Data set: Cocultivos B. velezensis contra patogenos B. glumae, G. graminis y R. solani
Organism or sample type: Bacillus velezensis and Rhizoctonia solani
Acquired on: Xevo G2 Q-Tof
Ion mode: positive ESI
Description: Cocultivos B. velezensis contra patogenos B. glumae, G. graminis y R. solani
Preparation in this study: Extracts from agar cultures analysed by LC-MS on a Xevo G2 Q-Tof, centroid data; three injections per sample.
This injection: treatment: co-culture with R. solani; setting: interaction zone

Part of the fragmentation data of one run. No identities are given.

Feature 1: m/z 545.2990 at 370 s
94.0322|1%  95.0521|3%  98.0408|2%  111.0456|18%  127.0382|11%  129.0667|1%  130.0527|1%  137.0748|1%  142.0632|4%  142.0770|2%  155.0677|1%  156.0786|7%  167.0782|1%  168.0880|1%  186.0937|3%  187.0055|1%  199.0751|2%  199.0928|3%  209.1443|1%  215.0992|2%  225.1050|1%  238.0182|1%  243.1344|1%  245.1391|1%  283.0857|2%  290.1230|2%  313.1793|5%  316.1686|1%  322.1415|1%  380.2031|1%  415.0283|1%  425.1985|4%  441.2309|4%  537.6765|1%  543.3735|1%  545.2996|100%

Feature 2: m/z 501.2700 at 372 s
83.0123|10%  98.0392|21%  101.0670|4%  106.0746|6%  111.0475|5%  112.0511|23%  113.0566|14%  120.0937|7%  134.0776|6%  142.0723|4%  144.0861|14%  149.0982|13%  157.0714|6%  167.9627|4%  185.1724|5%  189.0308|5%  198.1247|6%  202.0793|4%  215.0684|6%  233.0730|7%  248.1321|5%  248.1648|8%  255.2473|4%  278.1371|4%  292.1512|8%  305.1415|13%  306.1463|5%  311.7733|5%  324.1416|9%  337.0650|4%  344.8326|4%  396.1984|4%  397.1935|21%  397.2238|5%  431.2236|6%  501.2686|100%

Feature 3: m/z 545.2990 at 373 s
85.0323|1%  92.0642|1%  96.0194|1%  105.0731|1%  107.0554|1%  111.0439|5%  112.0558|2%  116.0613|1%  125.0595|2%  127.0411|7%  142.0650|4%  156.0792|4%  165.1251|1%  171.1270|3%  191.1307|3%  197.8766|1%  199.0999|6%  215.0916|4%  221.1388|1%  234.1053|3%  243.1344|1%  245.1358|2%  246.0737|1%  291.1418|1%  300.1615|1%  348.9689|1%  349.1639|1%  351.1582|1%  364.1659|1%  367.1454|1%  426.1924|1%  440.2379|2%  440.3617|3%  458.1477|1%  540.8564|1%  545.2976|100%

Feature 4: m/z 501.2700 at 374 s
75.0277|3%  83.0172|4%  95.0885|5%  97.0278|2%  98.0409|2%  119.0893|2%  121.0652|2%  127.0519|5%  142.0686|9%  152.0126|3%  155.0678|6%  158.1184|3%  199.1042|5%  207.1271|2%  221.1585|4%  230.0605|4%  232.1386|4%  261.0807|2%  291.1284|16%  305.1484|8%  324.1413|18%  325.0611|3%  326.1850|2%  350.9680|3%  359.2567|7%  380.1647|2%  381.1627|2%  381.1761|3%  396.1756|4%  397.2166|5%  407.7859|2%  422.0712|2%  472.3698|2%  490.8791|3%  491.0491|9%  501.2713|100%

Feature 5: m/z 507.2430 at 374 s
95.0885|11%  103.0571|7%  105.0768|46%  107.0515|17%  107.0929|12%  110.0857|6%  116.0546|5%  129.0741|6%  131.0057|5%  141.0193|7%  141.0760|7%  145.1018|16%  155.0768|7%  157.0987|5%  162.0899|8%  169.1063|6%  172.0989|7%  172.1149|9%  173.0990|5%  181.1035|6%  224.0129|5%  226.2533|5%  243.1263|5%  247.0571|8%  254.3130|7%  277.1199|6%  336.0172|6%  362.2216|6%  364.2337|11%  368.2039|7%  368.8071|16%  385.2615|8%  389.2203|100%  412.2369|8%  447.3289|9%  456.8471|6%

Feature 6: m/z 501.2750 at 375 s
98.0638|5%  104.0755|5%  112.0517|6%  115.0523|8%  120.0885|5%  123.0775|4%  134.1096|5%  145.0716|4%  152.0594|15%  155.0934|6%  157.1038|8%  162.1199|4%  171.0744|6%  181.1032|4%  217.9984|5%  227.1530|4%  233.1044|6%  238.1586|9%  248.1074|7%  250.1257|5%  263.1045|7%  272.0472|4%  291.1414|8%  292.1461|5%  293.1596|6%  305.1500|9%  320.0707|4%  327.1416|5%  370.2651|8%  381.1634|15%  381.1920|4%  407.8133|6%  430.2059|4%  439.1908|8%  443.2879|4%  501.2745|100%

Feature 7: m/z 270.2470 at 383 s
55.0581|7%  65.0379|4%  67.0553|4%  69.0781|5%  70.0658|9%  71.0897|5%  77.0429|9%  78.0374|4%  81.0734|15%  85.1071|4%  87.0886|5%  88.0792|100%  89.0867|5%  91.0546|4%  93.0588|5%  93.0753|18%  95.0879|10%  97.1050|29%  98.0513|5%  106.0589|4%  115.0518|4%  120.9616|18%  121.1021|4%  121.9546|4%  122.0230|5%  122.1026|4%  131.0882|11%  170.1188|5%  172.0850|5%  181.0790|5%  182.1003|5%  191.9428|5%  193.0830|5%  213.1328|5%  225.1361|4%  235.8987|6%

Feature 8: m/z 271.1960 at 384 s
57.0741|4%  67.0575|3%  69.0720|12%  70.0675|21%  71.0894|11%  79.0576|10%  81.0739|18%  85.0651|3%  87.0486|3%  88.0788|100%  89.0889|9%  91.0578|7%  93.0674|4%  93.0763|6%  95.0911|22%  96.9616|4%  97.0681|3%  97.1045|7%  103.9591|5%  105.0742|10%  107.0852|16%  111.1175|3%  121.1042|4%  124.0951|3%  128.0674|3%  129.0775|6%  133.1114|4%  141.9580|3%  142.9699|7%  146.9151|12%  150.9174|4%  163.1527|3%  167.0916|4%  179.0902|4%  229.9566|3%  230.2501|4%

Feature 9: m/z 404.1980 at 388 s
77.0424|10%  79.0595|13%  86.0660|3%  91.0589|14%  103.0579|100%  104.0643|14%  107.0528|20%  108.0542|4%  111.1462|5%  120.0723|5%  121.1063|5%  129.0717|16%  130.0821|6%  132.0837|20%  142.0610|5%  148.0719|7%  150.0602|4%  154.0686|10%  155.0823|7%  155.0995|4%  159.1324|6%  167.0746|4%  167.0904|4%  169.1082|10%  181.0961|13%  193.1076|5%  194.1107|5%  195.1056|10%  198.0947|4%  210.1363|29%  228.1383|19%  228.1544|16%  229.1416|9%  255.8623|4%  256.1360|31%  320.8683|5%

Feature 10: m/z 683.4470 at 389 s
127.0303|1%  147.0723|1%  158.1156|1%  161.1074|1%  168.0986|1%  171.1001|1%  172.1282|2%  187.0974|2%  200.1113|1%  204.0701|1%  211.1571|1%  223.1071|1%  230.1296|1%  243.1251|4%  253.1388|1%  257.1460|1%  265.3279|1%  271.1589|1%  272.1674|1%  311.2889|1%  349.2277|1%  369.8669|1%  419.2254|2%  435.2393|1%  466.0932|1%  490.7686|1%  523.3210|1%  570.9949|1%  597.3380|13%  598.3582|1%  599.3538|1%  610.9647|1%  641.3903|1%  649.9017|1%  654.2587|2%  683.4464|100%

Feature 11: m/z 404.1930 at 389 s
65.0420|4%  77.0417|4%  79.0563|10%  88.0421|8%  91.0580|22%  93.0753|6%  102.0588|7%  103.0572|100%  104.0614|8%  105.0782|10%  106.0786|3%  107.0533|10%  118.0734|3%  130.0695|11%  131.0547|5%  131.1495|4%  132.0811|10%  132.0941|5%  133.0555|3%  141.0756|11%  147.1305|3%  150.0544|4%  155.0801|4%  169.1033|7%  180.0896|6%  181.1013|4%  183.1246|8%  192.1028|4%  192.1345|3%  195.1103|12%  210.1345|28%  211.1331|4%  228.1472|25%  229.1435|9%  238.1301|18%  256.1406|25%

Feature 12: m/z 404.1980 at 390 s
77.0415|8%  79.0331|6%  79.0594|11%  81.0752|4%  91.0599|17%  92.0576|6%  92.0919|4%  103.0577|100%  104.0663|15%  105.0718|5%  106.0529|7%  107.0546|7%  109.1106|4%  129.0674|4%  131.0548|11%  132.0847|14%  135.0497|3%  137.0785|4%  141.0742|9%  154.0711|5%  156.0870|7%  157.0652|6%  168.0844|17%  168.1030|4%  169.1043|5%  170.1100|7%  183.1274|5%  193.1098|5%  210.1296|36%  210.1747|4%  228.1205|7%  228.1426|17%  229.1480|8%  235.1426|4%  238.1179|13%  256.1534|10%

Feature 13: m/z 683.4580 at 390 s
91.0602|10%  111.0508|6%  127.0668|9%  131.0889|7%  142.0669|7%  147.1048|8%  155.0847|7%  165.9307|7%  171.0635|12%  199.0975|9%  209.0751|7%  239.1327|6%  243.1249|10%  243.1658|7%  289.2066|6%  309.1202|8%  332.1754|16%  341.0301|6%  348.1659|7%  371.1934|7%  375.2046|12%  419.2294|13%  435.2268|15%  475.1732|30%  500.6598|6%  539.2908|7%  558.3144|8%  575.5908|6%  581.9017|10%  597.3027|28%  597.3370|100%  598.3412|18%  599.3375|9%  612.3975|7%  629.3133|7%  638.3455|7%

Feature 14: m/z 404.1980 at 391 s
77.0445|8%  79.0566|10%  91.0561|24%  93.0697|5%  102.0513|4%  102.0956|5%  103.0579|100%  105.0724|12%  106.0518|8%  106.0938|5%  107.0521|20%  120.0713|6%  121.1024|7%  128.0626|5%  129.0699|6%  130.0811|4%  131.0508|8%  132.0530|3%  132.0629|4%  132.0842|22%  133.1041|4%  141.0658|10%  148.0638|4%  154.0717|7%  166.0606|3%  167.0846|4%  174.8444|7%  180.0896|5%  183.1226|14%  194.1070|6%  196.1174|4%  210.1302|9%  211.1355|8%  228.1426|11%  256.1430|29%  311.0502|4%

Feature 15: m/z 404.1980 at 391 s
67.0571|10%  77.0422|6%  79.0581|6%  86.0993|6%  91.0604|11%  103.0580|100%  104.0630|17%  105.0741|8%  106.0523|4%  107.0544|20%  115.0591|8%  117.0567|8%  117.0816|4%  128.1172|4%  130.0744|5%  131.0529|5%  131.0622|5%  132.0550|10%  132.0858|19%  137.0146|5%  141.0724|12%  143.0928|6%  157.0873|5%  169.1055|5%  179.0858|8%  182.0999|4%  183.1169|11%  193.1010|6%  194.1001|3%  202.9616|3%  210.1326|34%  228.1429|20%  238.1387|6%  247.1232|4%  256.1419|18%  295.1643|8%

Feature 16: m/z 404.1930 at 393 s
77.0435|16%  79.0585|13%  91.0564|15%  93.0661|4%  95.0930|5%  102.0517|3%  103.0590|100%  105.0761|14%  107.0530|29%  108.0562|3%  118.8498|3%  121.0756|4%  121.1037|5%  130.0711|7%  131.0554|17%  132.0824|28%  140.0703|5%  141.0760|6%  147.0671|3%  152.1064|4%  154.0701|4%  170.1115|4%  178.0791|3%  183.1253|5%  192.1728|3%  195.1070|4%  205.0844|3%  210.1323|31%  211.1364|8%  228.1428|38%  228.9266|3%  230.1090|7%  252.2084|7%  256.1384|14%  335.3453|6%  362.9287|3%

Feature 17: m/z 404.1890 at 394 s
79.0591|7%  89.0562|7%  91.0550|4%  91.0624|7%  103.0581|100%  103.1091|7%  104.0602|6%  107.0532|26%  108.0621|4%  115.0579|3%  121.0632|3%  121.1004|3%  131.0538|10%  131.0772|3%  132.0497|2%  132.0763|3%  141.0654|5%  141.0838|3%  152.9631|4%  165.9645|5%  169.0981|8%  183.1310|6%  193.1038|7%  194.9180|5%  195.1103|12%  196.9429|2%  208.1273|3%  210.1300|20%  211.1354|9%  221.1015|4%  228.1453|28%  228.9042|4%  229.1421|2%  238.1340|7%  256.1347|15%  305.1377|3%

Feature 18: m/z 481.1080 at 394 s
83.0882|3%  95.9913|12%  98.0102|4%  107.0878|3%  139.9660|5%  145.0971|3%  169.9769|10%  178.9807|5%  180.9914|4%  209.1160|4%  222.9511|3%  224.9611|6%  250.9380|4%  250.9493|8%  251.9531|7%  252.9633|4%  253.9557|5%  263.9876|3%  266.9745|4%  283.2615|4%  291.9752|14%  292.9805|33%  293.9883|9%  294.9922|6%  295.9853|5%  305.9887|23%  320.0040|3%  329.0945|4%  334.0154|6%  336.2555|4%  376.0720|100%  377.0632|29%  377.0888|10%  378.0763|5%  394.0739|8%  465.3084|4%

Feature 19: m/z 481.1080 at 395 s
74.9989|4%  105.0726|5%  141.9819|4%  167.9527|3%  169.9807|6%  182.0792|4%  208.9973|6%  209.1099|4%  223.9429|3%  223.9550|4%  223.9628|6%  231.9937|4%  250.9468|3%  251.9433|8%  252.9647|8%  254.9617|4%  262.9758|4%  270.0672|4%  291.9723|7%  292.9814|20%  293.0476|4%  293.9895|13%  294.9637|5%  305.9659|7%  305.9886|20%  316.9973|5%  320.0000|4%  334.0250|10%  335.0220|4%  348.0565|3%  376.0687|100%  377.0651|9%  378.0573|17%  394.0936|5%  395.0769|5%  435.1527|10%

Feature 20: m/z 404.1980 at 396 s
79.0566|10%  81.0720|10%  91.0608|6%  102.0628|5%  103.0569|100%  105.0788|29%  106.0554|7%  107.0540|23%  117.0590|11%  129.0783|5%  130.0668|12%  131.0490|16%  132.0854|22%  133.0904|15%  135.1225|5%  136.1246|7%  141.0759|7%  149.1370|5%  150.0447|5%  154.0711|9%  172.1148|5%  183.1210|31%  195.1078|9%  201.1379|5%  209.1913|6%  210.1346|25%  217.0806|4%  227.1393|5%  228.1411|25%  228.1740|7%  230.1519|10%  238.1289|8%  250.2317|7%  276.2354|5%  334.0233|6%  404.2005|8%

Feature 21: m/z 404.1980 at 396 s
77.0410|19%  79.0594|15%  87.0459|13%  91.0582|17%  92.0606|16%  93.0744|9%  97.1041|8%  102.0582|7%  103.0492|47%  103.0594|100%  105.0747|11%  107.0536|33%  107.0864|17%  125.0450|9%  131.0544|33%  132.0549|7%  143.0926|6%  145.1005|7%  154.0812|12%  167.0723|7%  168.0783|6%  172.1238|6%  178.0843|6%  181.1121|14%  182.1078|11%  183.1198|22%  194.1142|15%  195.1005|16%  196.1007|14%  199.9409|6%  210.1349|45%  211.1348|11%  224.8236|10%  228.1427|47%  238.1223|7%  256.1394|14%

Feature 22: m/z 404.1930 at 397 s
77.0424|19%  79.0564|11%  91.0615|11%  92.0602|10%  103.0598|100%  104.0619|35%  105.0745|17%  106.0505|18%  107.0488|38%  107.0582|10%  128.0662|11%  129.0728|10%  131.0574|22%  132.0839|35%  135.1191|19%  141.0738|11%  152.1051|9%  168.0810|19%  178.0844|13%  180.0865|15%  181.0858|13%  183.0414|15%  183.1260|11%  190.9846|7%  195.1081|19%  210.1332|43%  210.1951|7%  211.1429|13%  228.1424|93%  229.1567|8%  238.0895|7%  256.1363|10%  264.2674|8%  313.1671|6%  342.1369|11%  373.0901|6%

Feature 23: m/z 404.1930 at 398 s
79.0580|28%  81.0764|6%  92.0641|7%  95.0905|5%  103.0593|100%  106.0539|14%  107.0547|14%  116.0577|6%  116.0710|4%  121.0706|14%  131.0520|17%  132.0849|39%  133.0869|10%  153.0102|4%  154.0678|24%  155.0689|4%  166.0752|7%  166.1159|9%  167.0781|11%  168.0833|14%  178.0818|17%  180.0939|5%  181.0934|5%  193.1087|4%  206.1099|5%  208.1104|5%  210.1359|32%  211.1352|9%  228.1414|29%  229.1507|8%  238.1267|8%  256.1422|12%  258.1519|4%  263.2477|6%  266.2826|9%  361.2074|5%

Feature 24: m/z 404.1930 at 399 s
77.0428|18%  79.0623|5%  88.0385|4%  91.0570|39%  93.0728|13%  103.0595|100%  104.0612|17%  105.0736|14%  106.0549|19%  107.0493|53%  108.0567|9%  128.0601|7%  131.0534|19%  132.0843|47%  150.0681|7%  155.0925|6%  167.0875|5%  167.1007|6%  169.1024|11%  176.8509|4%  181.0842|6%  181.0921|4%  183.1261|15%  183.1633|7%  193.1015|4%  210.1238|17%  210.1443|10%  228.1404|23%  230.9570|5%  239.1275|11%  256.1400|16%  257.1554|4%  264.0429|5%  335.3469|5%  360.3338|4%  376.8201|4%

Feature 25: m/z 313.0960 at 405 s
59.9944|3%  70.0655|3%  73.0659|33%  77.0427|18%  78.0447|3%  88.0786|7%  92.0605|4%  103.0588|4%  107.0527|100%  108.0559|8%  111.0477|3%  116.0591|10%  117.0580|5%  117.9609|5%  119.0900|4%  129.0682|5%  136.0416|3%  144.1005|5%  145.0493|11%  145.9353|3%  160.9968|3%  172.1217|13%  194.8757|3%  195.9092|4%  197.1366|4%  206.1044|4%  207.0441|3%  209.8794|7%  210.0460|4%  211.1131|3%  251.9127|3%  270.2950|5%  273.1893|3%  296.2975|4%  297.2060|3%  299.6728|3%

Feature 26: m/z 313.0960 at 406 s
55.0552|3%  56.0642|2%  71.0724|4%  71.9280|10%  73.0684|5%  77.0421|8%  80.0580|11%  94.9934|3%  99.0820|2%  101.0644|3%  106.0824|4%  107.0523|100%  108.0566|7%  116.0549|15%  117.0788|4%  119.0932|2%  123.0824|3%  136.0448|3%  145.0538|12%  148.9178|6%  150.0639|2%  168.0844|4%  172.1183|7%  193.0913|6%  198.9408|3%  200.1090|3%  208.1061|3%  209.8743|2%  211.1205|3%  211.8781|3%  215.1129|2%  216.0930|2%  233.1358|3%  233.8966|3%  258.1374|4%  278.8838|3%

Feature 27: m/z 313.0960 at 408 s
59.9958|4%  73.0683|46%  88.0737|11%  99.0101|3%  107.0530|100%  108.0552|20%  109.1027|6%  116.0588|18%  119.0475|6%  124.0902|3%  130.0641|3%  130.1579|4%  135.0735|3%  142.0794|3%  145.0561|6%  146.0769|4%  147.0858|3%  149.0593|4%  150.1937|3%  163.1570|4%  172.1168|9%  178.0904|3%  201.1191|3%  206.1092|4%  209.8792|6%  213.8680|3%  227.8916|6%  272.3018|3%  296.3044|3%  298.3153|3%

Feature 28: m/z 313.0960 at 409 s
71.0534|4%  71.9267|5%  73.0696|25%  77.0466|15%  83.0900|4%  88.0784|14%  95.0866|9%  106.0921|5%  107.0522|100%  108.0549|4%  116.0536|6%  116.0931|8%  118.0481|4%  118.0894|4%  121.1085|4%  128.1516|4%  145.0446|7%  173.1273|4%  208.1439|6%  210.8791|7%  211.8718|5%  222.1113|5%  242.1333|5%  252.8980|6%  272.3006|4%  279.1048|5%  300.1308|4%

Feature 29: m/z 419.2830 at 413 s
79.0605|2%  83.0036|4%  91.0575|60%  91.0858|2%  102.0033|2%  105.0645|3%  107.0535|2%  117.0764|3%  130.0698|4%  142.0721|2%  154.9911|2%  155.0610|2%  155.0737|3%  157.1046|3%  171.0663|4%  171.0840|2%  183.1162|2%  184.0824|2%  184.9532|15%  188.0692|2%  193.0923|5%  199.0315|10%  199.1165|2%  202.9641|3%  230.0812|3%  248.1797|3%  249.1349|4%  256.0302|4%  282.2868|4%  287.9173|5%  292.1400|2%  293.1405|9%  294.1498|2%  295.1515|2%  333.1677|4%  419.2854|100%

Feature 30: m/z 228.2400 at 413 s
97.0711|3%  100.0778|11%  100.9568|3%  102.0964|13%  107.0683|6%  116.1109|4%  128.0682|5%  130.1302|9%  144.1493|4%  158.0994|4%  158.1452|3%  182.1172|5%  183.0993|4%  202.0829|4%  226.0860|3%  228.2366|100%

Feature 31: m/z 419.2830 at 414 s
73.0339|1%  83.0165|1%  91.0579|47%  93.0788|4%  95.0906|2%  112.0531|3%  121.0131|3%  122.0285|2%  134.1093|1%  142.0673|1%  161.0735|1%  161.0943|2%  165.0899|1%  167.0733|2%  171.0727|7%  180.0913|3%  184.9556|5%  193.0959|2%  204.9718|1%  214.1847|2%  222.1070|1%  245.9140|2%  256.0264|4%  257.0307|2%  262.1330|1%  293.1264|2%  293.1459|4%  294.1547|2%  299.9288|2%  323.1036|1%  334.1716|2%  375.3086|2%  380.0595|1%  380.0808|1%  403.0316|2%  419.2874|100%

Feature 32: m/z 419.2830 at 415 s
91.0570|45%  112.0571|2%  130.0842|1%  133.1085|1%  140.1183|1%  140.9598|1%  141.0564|1%  142.0564|1%  155.0739|2%  171.0650|3%  172.0814|2%  173.0630|1%  181.1037|1%  183.9970|1%  184.9545|7%  185.1063|1%  186.9567|2%  194.0977|2%  203.9690|1%  211.9666|2%  231.9761|1%  256.0242|7%  276.0331|1%  282.2474|1%  287.9916|1%  292.1321|1%  292.1483|1%  293.1424|9%  294.1494|2%  295.1492|2%  333.1776|3%  333.2601|1%  361.2004|1%  380.0599|2%  398.0583|2%  419.2854|100%

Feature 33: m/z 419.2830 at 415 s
57.0675|1%  73.0661|1%  83.0143|1%  91.0579|26%  92.0559|6%  97.0320|1%  112.0534|1%  114.0621|1%  121.0127|5%  128.0469|1%  134.0899|1%  142.0625|2%  143.0673|1%  143.0931|1%  162.1154|1%  165.0839|1%  171.0637|2%  184.9506|3%  190.0913|1%  190.9550|1%  194.0981|1%  206.1102|1%  236.1557|1%  256.0300|1%  274.0366|1%  287.1222|1%  293.1423|9%  293.1861|1%  294.1085|1%  333.1689|5%  342.8171|1%  345.1616|1%  346.0546|1%  374.3151|3%  382.0578|1%  419.2858|100%

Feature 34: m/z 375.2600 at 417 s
77.0416|5%  91.0511|5%  98.0375|9%  119.0943|11%  121.0307|10%  127.0417|4%  149.0324|7%  150.0323|5%  161.1299|9%  168.0417|7%  171.0829|6%  189.0975|5%  197.1235|5%  199.1382|5%  208.1133|4%  219.1395|4%  223.9964|8%  243.1605|6%  244.8617|7%  248.1137|5%  249.1129|4%  252.9651|6%  278.8536|6%  287.8564|5%  332.1274|5%  335.3553|5%  354.8836|6%  375.2598|100%

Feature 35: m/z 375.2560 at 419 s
91.0590|2%  98.0396|3%  111.0403|9%  115.0545|3%  120.0898|3%  121.0314|3%  127.0369|9%  129.0684|2%  135.0872|2%  144.0919|2%  149.0282|2%  154.0782|2%  154.1231|3%  157.0660|2%  159.0449|2%  169.9164|3%  178.9798|6%  182.9339|2%  191.0091|2%  193.1051|3%  228.1728|5%  230.2632|2%  249.1258|4%  262.1695|2%  280.1499|2%  286.2168|3%  288.0786|2%  375.2581|100%

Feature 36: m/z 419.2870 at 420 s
77.0412|2%  83.0131|2%  88.0241|3%  91.0585|2%  109.1038|2%  112.0550|4%  114.1407|2%  128.0680|2%  135.0894|2%  142.0690|14%  142.1003|2%  143.0713|2%  143.0900|2%  153.1314|2%  154.0867|2%  154.0954|2%  171.0659|3%  171.1254|2%  173.0983|2%  176.0845|4%  178.0518|3%  183.1186|2%  185.1452|2%  193.1056|2%  195.0999|2%  199.1013|4%  200.1130|2%  226.9323|3%  237.1041|2%  257.1517|2%  288.9986|2%  293.1440|23%  294.1391|2%  333.1730|2%  385.1878|3%  419.2880|100%

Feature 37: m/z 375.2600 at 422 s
93.0778|6%  97.0298|13%  98.0399|7%  98.0996|3%  114.0965|4%  117.0769|3%  126.9511|3%  138.0546|3%  142.0787|4%  149.0275|3%  156.0790|3%  159.0878|3%  175.1482|3%  187.0795|3%  192.0939|7%  212.2436|7%  249.1197|13%  375.2589|100%

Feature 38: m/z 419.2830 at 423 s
88.0178|12%  112.0568|3%  116.0595|3%  121.0181|13%  165.0665|4%  166.0783|3%  171.0685|7%  197.1054|3%  278.2184|3%  285.1097|3%  290.1736|3%  293.1244|7%  293.1435|16%  323.0389|6%  333.1797|3%  334.1934|9%  340.2249|5%  374.3194|6%  375.3166|3%  402.3310|3%  419.2850|100%

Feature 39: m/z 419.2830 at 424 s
74.0220|6%  74.0556|11%  91.0575|5%  95.0855|6%  97.1026|5%  102.0603|7%  109.0989|6%  119.0539|13%  121.1053|5%  123.1211|6%  149.0260|8%  154.0954|5%  159.0504|6%  160.0838|5%  170.0308|5%  179.0654|5%  197.1310|5%  221.1308|5%  227.0448|9%  237.9978|7%  244.1886|7%  293.1474|16%  314.9068|11%  374.2899|9%  374.3394|6%  400.9787|5%  419.2857|100%

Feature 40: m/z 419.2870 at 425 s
74.0658|4%  81.0700|4%  82.0765|5%  84.0460|4%  95.0877|7%  97.0344|4%  102.0602|12%  112.0511|4%  120.0732|4%  127.0401|5%  136.0814|5%  137.0657|4%  138.0672|4%  141.0572|4%  150.1008|4%  153.9959|5%  171.0601|4%  172.1192|3%  188.1107|4%  195.1246|11%  234.2007|4%  253.1063|4%  258.9047|4%  276.9200|6%  296.8855|13%  298.2667|4%  306.2200|6%  309.0435|5%  324.8208|4%  333.1819|5%  376.3213|9%  419.2830|100%
